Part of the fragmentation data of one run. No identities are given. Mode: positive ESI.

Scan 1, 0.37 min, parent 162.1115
minor: 59.0732. moderate: 57.0329 / 58.0626 / 85.0327 / 103.0875. major: 60.0785 / 102.0860 / 103.0354 / 120.9620.

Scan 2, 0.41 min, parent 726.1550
moderate: 136.9411 / 218.9447 / 316.9190 / 332.9007 / 512.8623 / 528.8552 / 529.8428 / 607.1163 / 626.8520 / 666.1398 / 708.1672. major: 234.9164 / 676.8716 / 726.1642.

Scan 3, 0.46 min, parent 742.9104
minor: 235.1510. moderate: 465.0200 / 562.9711 / 644.9684. major: 284.9704 / 300.9413 / 300.9549 / 316.9246 / 464.9667 / 480.9228 / 562.9385 / 712.7910.

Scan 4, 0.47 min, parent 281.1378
minor: 94.9282 / 129.0512 / 165.0845 / 221.0341 / 263.1386. moderate: 69.0357 / 83.0525 / 91.0563 / 107.0844 / 138.9739 / 147.0673 / 180.9631 / 182.9621. major: 135.0806.

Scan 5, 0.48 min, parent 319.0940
minor: 94.9302 / 135.0792 / 176.9321 / 198.9484 / 218.9453 / 220.8935 / 236.9117 / 259.0355 / 274.9045 / 274.9188. moderate: 136.9416 / 138.9400 / 220.9431. major: 319.0955.

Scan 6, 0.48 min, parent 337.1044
minor: 96.9223 / 136.9424 / 138.9298 / 138.9423 / 178.8713 / 236.9121 / 255.0619. moderate: 239.1581 / 254.9145 / 254.9686 / 276.9504 / 277.0219. major: 337.1040.

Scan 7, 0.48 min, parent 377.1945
minor: 114.8955 / 136.9767 / 196.9467 / 274.9656 / 278.9581 / 279.0917 / 290.8787 / 295.0170 / 317.0320 / 332.9362. moderate: 136.9406 / 256.9649 / 294.9289. major: 377.1944.

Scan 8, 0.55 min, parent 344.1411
minor: 98.9839 / 119.0584 / 168.0531 / 174.9921 / 215.0246 / 239.1102 / 272.0821 / 327.0037 / 327.0440. moderate: 154.0339 / 226.0906 / 311.1573 / 327.0799. major: 344.1432.

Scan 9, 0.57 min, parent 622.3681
minor: 105.0709 / 121.0620 / 147.0658 / 203.1464 / 267.1243 / 281.1007 / 425.1395 / 428.1202 / 605.3351 / 616.4312. moderate: 404.2039. major: 219.1745 / 387.1795 / 622.3746.

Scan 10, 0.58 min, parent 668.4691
minor: 135.0804 / 254.1384 / 432.2321 / 454.1569. moderate: 119.0837 / 387.1748 / 404.2138 / 415.2045 / 415.2202 / 425.1342 / 453.1701 / 473.2707. major: 474.2694 / 668.4655.

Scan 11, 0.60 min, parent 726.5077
minor: 133.0871 / 135.0800 / 281.1361 / 437.2126 / 438.2038 / 445.2019. moderate: 119.0889 / 312.1991 / 453.1707 / 454.1766 / 717.9825. major: 415.2152 / 432.2363 / 726.5050.

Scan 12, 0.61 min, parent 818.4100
minor: 135.0808 / 281.1377. moderate: 119.0862 / 387.1804 / 404.2071 / 818.4104. major: 415.2116 / 432.2387.

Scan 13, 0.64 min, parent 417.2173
minor: 91.0547 / 133.0640 / 135.0807 / 136.0837. moderate: 121.0927. major: 119.0856 / 120.0895 / 417.2171.

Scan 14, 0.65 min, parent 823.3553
minor: 416.2101. moderate: 409.1621 / 823.3580. major: 437.1926.

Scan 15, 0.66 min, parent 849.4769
minor: 135.0801 / 281.1370 / 282.1404 / 283.1429. moderate: 119.0862 / 120.0889 / 432.2372 / 435.2472. major: 415.2126 / 416.2155 / 417.2174 / 418.2214 / 433.2426 / 434.2443.

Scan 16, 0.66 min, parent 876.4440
minor: 119.0856 / 224.1061 / 252.1017 / 281.1380 / 437.1963 / 460.2675 / 859.4219. moderate: 194.1175 / 432.2372 / 461.2765 / 462.2712 / 876.4402. major: 415.2116 / 445.2115.

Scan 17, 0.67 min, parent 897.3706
minor: 483.2479. moderate: 897.3668. major: 453.1662 / 483.1672.

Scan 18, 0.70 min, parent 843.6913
moderate: 103.0746 / 117.1006 / 133.0842 / 147.1030 / 416.2265. major: 119.0842 / 415.2140 / 429.1836 / 429.3043 / 432.2371 / 437.1899 / 453.1743 / 455.1697 / 457.1702.

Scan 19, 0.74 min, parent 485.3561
minor: 133.0858 / 177.1129 / 191.1293 / 203.1696 / 219.1660 / 247.1905 / 283.1804 / 404.3614 / 432.3672. moderate: 89.0618 / 159.1383 / 468.3233. major: 476.8418 / 485.3558.

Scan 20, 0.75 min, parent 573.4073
minor: 259.0616 / 319.0848 / 379.1087 / 471.1667 / 564.8952. moderate: 453.1574. major: 513.1771.

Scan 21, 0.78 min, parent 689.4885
minor: 133.0834 / 145.1214 / 195.0350 / 205.1412 / 275.0636 / 302.2180 / 415.1995 / 416.2239 / 439.2110 / 471.1071 / 671.3956. moderate: 437.1867 / 453.1721. major: 689.4963.

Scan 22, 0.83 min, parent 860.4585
minor: 119.0850 / 133.1022 / 281.1392 / 295.1530 / 432.2403 / 437.1948 / 445.2386. moderate: 415.2111 / 860.4608. major: 429.2266 / 446.2527.

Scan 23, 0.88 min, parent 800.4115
minor: 135.0809 / 281.1386. moderate: 119.0847 / 313.1180 / 386.2072 / 432.2376 / 800.4108. major: 369.1815 / 415.2101.

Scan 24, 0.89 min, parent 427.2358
minor: 89.0628 / 133.0914 / 159.0782 / 283.1709 / 283.1783 / 367.1008 / 410.3075 / 410.3200. major: 59.0630 / 427.2362.

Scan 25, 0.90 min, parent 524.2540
minor: 377.0914 / 387.1924 / 433.1545 / 507.2238. moderate: 331.1295 / 395.0996 / 524.2543. major: 451.1635.

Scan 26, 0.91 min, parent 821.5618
minor: 804.5729. moderate: 453.1682. major: 407.1805 / 437.1922.

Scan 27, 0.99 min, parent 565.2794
minor: 59.0618 / 89.0593 / 133.0850 / 159.1367 / 191.1258 / 195.0322 / 371.0511 / 393.0764 / 449.1452 / 505.2117 / 505.3096 / 556.8974. moderate: 509.2143. major: 565.2771.

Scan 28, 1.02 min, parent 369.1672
moderate: 145.1029 / 155.0850 / 158.0787 / 193.0613 / 194.0627 / 219.0940 / 234.0566 / 277.0901 / 278.0814 / 352.1459. major: 133.0645 / 173.0957 / 313.1213 / 352.1617.

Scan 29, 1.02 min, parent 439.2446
minor: 195.0371 / 230.2445 / 240.1538. moderate: 133.0634 / 214.9530 / 239.1455 / 318.9907 / 342.2695 / 379.1814 / 403.3077 / 422.3347 / 422.3598. major: 119.0858 / 439.2458.

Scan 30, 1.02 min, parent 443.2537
minor: 120.0910 / 135.0804 / 247.1360 / 263.1202 / 383.3287. moderate: 119.0831 / 264.1287 / 389.3266 / 398.2012. major: 59.0632 / 443.2547.

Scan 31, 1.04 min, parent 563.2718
minor: 116.9627 / 116.9727 / 230.2530 / 237.0777 / 317.1784 / 333.2086 / 481.2061 / 503.2943 / 518.3209 / 546.3748 / 557.3907. moderate: 59.0626 / 195.0347. major: 563.2708.

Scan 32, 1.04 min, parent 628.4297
minor: 195.0384 / 197.1933 / 231.2471 / 281.2445 / 299.2511 / 313.1404 / 415.2540 / 575.4556 / 593.4819 / 611.2378 / 611.4224 / 611.4594. moderate: 628.4271. major: 230.2470.

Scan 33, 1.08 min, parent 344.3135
minor: 129.0699 / 133.0856 / 152.0602 / 153.0705 / 207.1137 / 233.0369 / 251.0413 / 285.9032. moderate: 157.1008 / 215.0294 / 309.2171 / 327.2057 / 344.3174. major: 327.0761.

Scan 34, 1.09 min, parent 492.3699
minor: 151.0994 / 163.1469 / 195.0297 / 474.3622 / 483.8466. moderate: 184.0752 / 251.0447 / 307.1067 / 474.3036 / 475.2341. major: 363.1726 / 419.2294 / 475.2941 / 492.3704.

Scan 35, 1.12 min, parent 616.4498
minor: 89.0609 / 101.0647 / 133.0843 / 159.1406 / 274.2697 / 453.1775 / 459.2766 / 465.1802 / 498.1447 / 599.2469 / 607.9348. moderate: 557.1629 / 599.4323. major: 616.4523.

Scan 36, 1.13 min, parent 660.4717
minor: 264.2515 / 556.2648. moderate: 115.1095 / 133.0855 / 177.1139 / 221.1389 / 263.1266 / 643.4619 / 651.9615 / 658.3700. major: 89.0644 / 274.2734 / 503.3065 / 619.1389.

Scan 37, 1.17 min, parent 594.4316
minor: 191.1246 / 195.0373 / 205.1401 / 237.0906 / 279.1559 / 465.1656 / 577.3000. moderate: 119.0837 / 281.1480 / 281.2490 / 299.2702 / 577.2778 / 585.9244. major: 594.4294.

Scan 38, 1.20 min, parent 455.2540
minor: 195.0352 / 274.9478 / 313.2619 / 374.9868 / 446.8187. major: 59.0631 / 455.2531.

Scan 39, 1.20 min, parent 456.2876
minor: 60.0665 / 98.0961 / 117.0930 / 133.1005 / 396.2262 / 396.2501 / 397.2016 / 398.3346 / 403.3217 / 421.3342 / 439.2802. moderate: 59.0625 / 156.1375. major: 456.2870.

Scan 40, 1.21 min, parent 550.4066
minor: 59.0526 / 321.7403 / 541.8693. moderate: 119.0862 / 159.1395 / 265.1072 / 505.2083 / 533.2194 / 533.3774 / 541.8889. major: 119.0478 / 399.1814 / 533.2596 / 550.4052.

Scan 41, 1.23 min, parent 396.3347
minor: 57.0733 / 71.0896 / 85.1052 / 89.0622 / 113.1352 / 249.0694. moderate: 101.0612 / 133.0870 / 151.0868 / 379.2220. major: 149.0238 / 239.1478 / 379.3081 / 396.3313.

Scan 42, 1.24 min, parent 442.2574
minor: 129.0575 / 133.0630 / 135.0798 / 171.1175 / 199.1128 / 207.1024. moderate: 119.0850 / 263.1279 / 425.3078 / 442.2581. major: 397.1985.

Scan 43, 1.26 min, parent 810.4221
minor: 263.1273 / 291.2295 / 414.2237 / 557.1678 / 810.4220. major: 397.2011 / 616.1754.

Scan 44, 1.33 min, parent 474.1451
minor: 59.0636 / 244.9658 / 254.9563 / 299.0241 / 377.0510 / 457.2542. moderate: 417.0907 / 439.3174 / 451.1296. major: 433.1190 / 474.1472.

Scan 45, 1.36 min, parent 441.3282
minor: 89.0613 / 163.1424 / 195.0384 / 203.1268 / 221.1387 / 265.1581 / 273.1524 / 424.2511. moderate: 59.0640 / 133.0861 / 364.1956. major: 340.2115 / 348.7247 / 441.3320.

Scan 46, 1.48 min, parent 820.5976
minor: 89.0600 / 133.0856 / 177.1111 / 221.1373 / 265.1626 / 483.2485 / 518.3215 / 803.5786. moderate: 542.3201 / 635.3834. major: 820.5980.

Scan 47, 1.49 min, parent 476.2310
minor: 223.0562 / 256.9614 / 279.1107 / 301.0249 / 319.0345 / 375.0973 / 375.1211 / 453.1266 / 459.2881. moderate: 419.0862 / 441.3226. major: 431.1768 / 435.1135 / 476.2330.

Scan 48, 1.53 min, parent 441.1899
minor: 59.0580 / 59.0635 / 59.0705 / 117.0719 / 119.0963 / 177.1105 / 199.1242 / 364.2026 / 376.2424 / 388.3298 / 406.3290. moderate: 340.2059 / 348.7239. major: 441.1882.

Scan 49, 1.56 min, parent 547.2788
minor: 86.0965 / 105.1101 / 119.0854 / 124.9997 / 404.2276 / 427.0062. moderate: 59.0631 / 104.1071 / 185.0760 / 195.0364 / 530.3714. major: 184.0731 / 529.3456 / 547.2766.

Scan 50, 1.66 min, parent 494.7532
minor: 133.0656 / 207.1726 / 379.1077 / 435.1904. moderate: 165.0361 / 183.0438 / 436.1862 / 477.2314 / 477.3831 / 478.2145. major: 229.0031 / 435.1653 / 477.2082.

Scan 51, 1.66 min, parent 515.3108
minor: 162.9454 / 184.0736 / 313.2736 / 329.2080 / 419.1876 / 431.1864 / 449.1890 / 478.2516 / 485.7764 / 496.3497 / 498.3504. moderate: 104.1072 / 478.3254. major: 515.3137.

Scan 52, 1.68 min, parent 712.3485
moderate: 459.2471 / 712.3516. major: 518.3213.

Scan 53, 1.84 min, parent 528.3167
minor: 86.0993 / 175.1380 / 339.2942 / 425.2646 / 478.3373 / 493.4022 / 511.3159 / 511.3463 / 511.4021. moderate: 104.1072 / 387.2924 / 504.3500. major: 469.2874 / 528.3224.

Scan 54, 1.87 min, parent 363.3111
minor: 133.0927 / 153.0040 / 219.1203 / 286.2156. moderate: 59.0650 / 89.0644 / 151.0949 / 195.0326 / 251.0433 / 261.9555 / 303.2397. major: 195.1227 / 303.2124 / 363.3138.

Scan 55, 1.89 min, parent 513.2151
minor: 184.0740 / 195.0361 / 232.9817 / 328.2053 / 393.1800 / 478.4061 / 496.4055. moderate: 250.9839. major: 457.1507 / 513.2161.

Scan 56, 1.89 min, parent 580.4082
minor: 104.1077 / 497.0928 / 504.3421 / 539.1376. moderate: 184.0732 / 580.4066. major: 522.3558.

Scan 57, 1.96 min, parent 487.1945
minor: 190.1472 / 195.0338 / 353.1189. moderate: 219.0522. major: 487.1969.

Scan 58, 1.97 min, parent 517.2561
minor: 107.0900 / 195.0329 / 328.2825. moderate: 133.0666 / 277.1089 / 397.1645 / 500.2915 / 500.3199. major: 119.0863 / 517.2613.

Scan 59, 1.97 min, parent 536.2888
minor: 117.0087 / 147.0198 / 165.0299 / 519.2661 / 519.3959. moderate: 183.0418 / 229.0026 / 379.1075 / 491.2270 / 536.2934. major: 435.1700.

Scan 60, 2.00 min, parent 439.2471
minor: 135.0808 / 263.1310 / 422.3559. moderate: 337.2052 / 379.2156 / 439.2483. major: 319.1938.

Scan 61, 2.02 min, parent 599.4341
minor: 59.0627 / 179.1043 / 435.1725 / 498.1032 / 510.3388 / 539.2263. moderate: 219.1724 / 337.2022 / 371.2288 / 372.2324 / 470.2182 / 526.2926. major: 319.1950 / 599.4340.

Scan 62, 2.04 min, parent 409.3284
minor: 57.0738 / 71.0839 / 151.0782 / 195.1046 / 207.1347 / 265.1788 / 321.2413 / 349.0675 / 383.3143 / 392.3528. moderate: 165.0940 / 177.0879 / 191.1096. major: 409.3292.

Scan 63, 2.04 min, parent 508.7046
minor: 59.0612 / 183.0454 / 195.0415 / 228.9943. moderate: 104.1043 / 124.9988 / 229.0089 / 251.1955 / 473.3339 / 491.2841 / 491.3637. major: 435.1685 / 491.2354.

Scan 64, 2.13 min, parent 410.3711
minor: 101.0589 / 121.0267 / 195.0326 / 239.1558 / 279.1516 / 279.1661 / 393.3071 / 393.3342. moderate: 115.0747 / 167.0357. major: 59.0627 / 149.0237 / 393.2307 / 410.3705.

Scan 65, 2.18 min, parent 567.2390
moderate: 59.0769 / 497.0951 / 550.4631. major: 59.0643 / 509.3708.

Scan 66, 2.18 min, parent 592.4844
minor: 461.3588 / 513.0917 / 521.4367 / 539.4517 / 569.1422 / 592.4845. moderate: 59.0627 / 479.0497 / 531.2770 / 536.1005 / 551.1399 / 557.4525 / 575.4628. major: 495.0746.

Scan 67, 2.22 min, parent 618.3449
minor: 88.0772 / 119.0848 / 133.0659 / 135.0799 / 263.1261 / 307.1176 / 339.2656 / 377.0859 / 397.1940 / 397.2087 / 411.1818. moderate: 531.2769. major: 618.3389.

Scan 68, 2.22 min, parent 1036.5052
minor: 119.0857 / 307.1177 / 397.1990 / 411.1835. moderate: 1036.5024. major: 531.2729 / 548.2980.

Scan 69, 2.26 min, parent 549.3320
minor: 133.0651 / 134.0686 / 264.1306 / 307.1175 / 308.1203 / 397.1995 / 412.1805 / 489.2185. moderate: 120.0895 / 263.1275 / 398.2019. major: 119.0864 / 532.2750.

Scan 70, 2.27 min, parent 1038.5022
minor: 119.0848 / 264.1263 / 978.4472 / 1038.4969. moderate: 398.2029 / 548.2988 / 550.2938 / 781.2173 / 782.2285. major: 508.3753 / 531.2667 / 532.2784 / 533.2786 / 549.3062.

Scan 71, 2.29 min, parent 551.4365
minor: 133.0654 / 238.1687 / 357.2881 / 399.2032 / 400.2082 / 414.2038 / 491.2252 / 533.2797. moderate: 119.0854 / 120.0906 / 313.2048. major: 295.1943 / 534.2847 / 551.4340.

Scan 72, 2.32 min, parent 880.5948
minor: 119.0860 / 151.0968 / 263.1261 / 307.1174 / 333.2986 / 397.1984 / 411.1776 / 820.5438. moderate: 350.3271 / 880.5951. major: 531.2726 / 548.2988.

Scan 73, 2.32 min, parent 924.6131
minor: 411.0497 / 531.2617 / 542.1536 / 546.3451 / 651.3838 / 668.2878 / 865.6084 / 883.6036 / 924.6059. moderate: 195.1229 / 847.6153 / 864.6066. major: 377.3246 / 394.3504.

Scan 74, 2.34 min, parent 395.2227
moderate: 89.0609 / 133.0878 / 156.9798 / 158.9937 / 170.9934 / 173.0108 / 185.0122 / 331.1720. major: 195.1219 / 196.1260 / 313.1673 / 354.1945 / 378.3278 / 395.2203.

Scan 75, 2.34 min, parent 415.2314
minor: 303.0854 / 331.2097 / 355.2625 / 373.2273 / 374.2213. moderate: 119.0868 / 313.2034 / 355.2160. major: 295.1957.

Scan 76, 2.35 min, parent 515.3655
minor: 59.0602 / 59.0669 / 265.1725 / 265.1910 / 321.2394 / 434.4222 / 452.4322 / 453.2010 / 455.2976 / 480.4139. moderate: 247.1702 / 273.1813 / 291.1968. major: 515.3694.

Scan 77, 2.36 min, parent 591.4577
minor: 60.0652 / 311.2148 / 339.2486 / 355.2826 / 471.1449 / 471.1653 / 509.1816 / 531.1670 / 531.3252 / 533.3608 / 556.4468 / 574.4412. moderate: 59.0632. major: 591.4566.

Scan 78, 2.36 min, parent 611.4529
minor: 280.2268 / 404.3562 / 491.2254 / 569.4498. moderate: 279.2323 / 313.2057 / 558.4561 / 575.4869 / 594.3775 / 611.4550. major: 295.1952 / 551.4362 / 576.4697 / 594.4819.

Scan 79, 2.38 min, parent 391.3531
minor: 71.0873 / 117.0926 / 117.9747 / 167.0331 / 196.0431 / 246.2419 / 346.2737 / 373.0696. moderate: 195.0336 / 197.0417 / 328.2560. major: 59.0623 / 149.0210 / 391.3566.

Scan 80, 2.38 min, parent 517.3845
minor: 321.2384. moderate: 219.1378 / 223.0587 / 237.1405 / 239.1590 / 279.1021 / 295.1969 / 349.0684 / 349.1742 / 397.1865 / 461.2055. major: 405.1205 / 461.1761 / 517.3923.

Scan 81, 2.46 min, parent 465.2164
minor: 119.0843 / 131.0855 / 149.0614 / 197.0739 / 233.1378 / 281.1003 / 313.1230 / 465.2177. moderate: 223.1480 / 225.0654 / 237.1632. major: 220.1230 / 235.1514 / 331.1436.

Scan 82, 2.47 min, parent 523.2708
minor: 104.1096 / 184.0708 / 235.1571 / 331.1543 / 505.3571 / 505.4222 / 505.4476 / 506.3586. moderate: 59.0635 / 403.2115. major: 523.2743.

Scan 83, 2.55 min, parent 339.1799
moderate: 98.9767 / 122.9724 / 158.9958 / 181.0532 / 185.0090 / 199.0263 / 219.0162 / 237.1124 / 255.0865 / 335.1598 / 337.1676. major: 170.9937 / 321.2098 / 339.1841.

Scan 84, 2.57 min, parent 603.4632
moderate: 339.2205. major: 321.2098 / 603.4628.

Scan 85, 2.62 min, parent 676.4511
minor: 195.0377 / 435.1623 / 482.3318 / 557.1536 / 659.4200 / 659.4537 / 674.1490 / 674.3263. moderate: 184.0734. major: 616.1746 / 676.4512.

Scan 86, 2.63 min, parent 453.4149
minor: 90.0633 / 151.0945 / 178.1168 / 195.1227 / 222.1403. moderate: 89.0604 / 133.0856 / 134.0891 / 177.1122. major: 239.1490 / 240.1525 / 436.3712.

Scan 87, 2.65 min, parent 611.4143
minor: 219.1773 / 279.2311 / 296.2406 / 297.2371 / 316.2448 / 540.4686 / 553.2559 / 558.4299 / 576.4499 / 593.4594. moderate: 280.2358 / 576.4739 / 594.4611. major: 611.4156.

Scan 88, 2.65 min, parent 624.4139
minor: 560.4645. moderate: 293.0031 / 504.2487 / 506.2823 / 562.3047 / 562.3406 / 571.4634 / 606.4575. major: 59.0620 / 589.4747 / 607.4676.

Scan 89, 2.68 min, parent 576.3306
minor: 133.0635 / 135.0781 / 243.1022 / 307.1143 / 411.1798 / 529.6120 / 558.4538. moderate: 119.0849 / 263.1263 / 397.1992. major: 531.2729 / 576.3297.

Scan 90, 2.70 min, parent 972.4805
minor: 525.1790 / 638.3071. moderate: 581.2415 / 654.3304 / 972.4825. major: 637.3036.

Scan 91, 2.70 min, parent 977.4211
minor: 581.2416 / 638.3017 / 639.3039 / 640.3109 / 660.3007 / 662.3117. moderate: 637.3057. major: 659.2860.

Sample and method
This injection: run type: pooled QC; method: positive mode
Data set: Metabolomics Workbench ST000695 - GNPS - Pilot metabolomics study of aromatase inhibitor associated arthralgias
